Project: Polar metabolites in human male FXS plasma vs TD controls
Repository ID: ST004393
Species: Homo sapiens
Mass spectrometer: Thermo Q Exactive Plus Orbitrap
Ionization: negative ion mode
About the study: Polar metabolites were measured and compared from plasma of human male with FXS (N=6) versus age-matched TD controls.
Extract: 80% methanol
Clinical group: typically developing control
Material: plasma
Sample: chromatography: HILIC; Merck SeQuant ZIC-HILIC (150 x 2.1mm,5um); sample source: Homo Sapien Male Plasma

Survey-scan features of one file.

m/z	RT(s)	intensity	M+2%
222.992	199	1.3e5	-
172.061	200	5.1e5	-
197.082	200	1.0e5	-
140.071	200	1.0e5	-
96.044	200	1.0e5	-
218.104	200	9.9e4	-
117.045	200	8.9e4	-
149.054	200	8.9e4	-
180.077	200	8.9e4	-
154.983	200	8.8e4	-
115.029	200	8.1e4	-
195.066	200	7.3e4	-
106.980	202	6.3e5	-
259.010	202	5.5e5	-
176.038	202	4.3e5	-
202.050	202	3.8e5	-
298.156	202	8.0e4	-
260.008	202	7.2e4	-
265.148	205	3.3e5	-
186.113	205	9.3e4	-
326.188	206	1.9e5	-
447.061	206	1.0e5	-
114.018	207	5.7e5	-
220.976	207	5.2e5	3
183.066	207	3.4e5	-
94.003	207	3.2e5	-
140.045	207	1.9e5	-
118.003	207	1.4e5	-
72.992	207	1.3e5	-
199.018	207	1.1e5	-
162.041	207	9.5e4	-
181.061	207	9.0e4	-
189.041	207	8.8e4	-
219.088	207	7.2e4	-
116.927	209	7.2e5	-
149.994	209	8.3e4	-
220.101	209	8.1e4	-
119.049	210	1.7e5	-
181.050	210	1.2e5	-
152.034	210	9.9e4	-
340.203	210	9.6e4	-
149.071	210	7.3e4	-
239.092	212	1.5e5	-
129.031	212	1.5e5	-
195.905	212	1.1e5	-
294.179	212	7.7e4	-
333.029	212	7.4e4	-
297.153	212	4.0e5	-
237.033	213	2.7e5	-
242.997	213	2.2e5	-
193.061	213	8.3e4	-
294.112	213	7.1e4	-
341.996	215	2.4e5	-
217.072	215	1.5e5	-
97.003	215	9.6e4	-
218.068	215	9.3e4	-
154.061	215	7.1e4	-
155.107	215	7.1e4	-
93.045	216	3.0e5	-
192.981	216	1.8e5	-
203.997	216	1.2e5	-
199.097	216	1.1e5	-
201.089	216	9.3e4	-
138.055	216	8.7e4	-
218.104	216	8.6e4	-
147.055	216	8.5e4	-
193.050	216	7.7e4	-
197.082	216	7.7e4	-
164.071	216	7.6e4	-
227.997	217	3.2e5	-
215.103	217	1.5e5	-
222.992	217	1.1e5	-
122.071	217	9.9e4	-
261.008	218	1.3e5	-
194.045	219	1.8e5	-
151.006	219	7.2e4	-
115.029	219	7.0e4	-
241.976	219	7.8e4	-
133.991	220	7.2e5	-
312.172	220	1.9e5	-
165.055	220	1.7e5	-
115.014	220	1.5e5	-
92.032	220	8.1e4	-
119.043	220	7.1e4	-
203.001	222	1.8e5	-
150.055	222	1.5e5	-
136.039	222	9.3e4	-
90.026	222	7.7e4	-
177.022	223	7.8e5	-
168.066	223	3.6e5	-
218.049	225	1.7e5	-
166.050	225	1.0e5	-
144.029	226	2.0e5	-
117.927	226	9.4e4	-
164.034	226	8.4e4	-
154.050	226	7.6e4	-
76.003	227	2.4e5	-
178.061	227	1.5e5	-
140.045	227	1.4e5	-
97.003	227	1.3e5	-
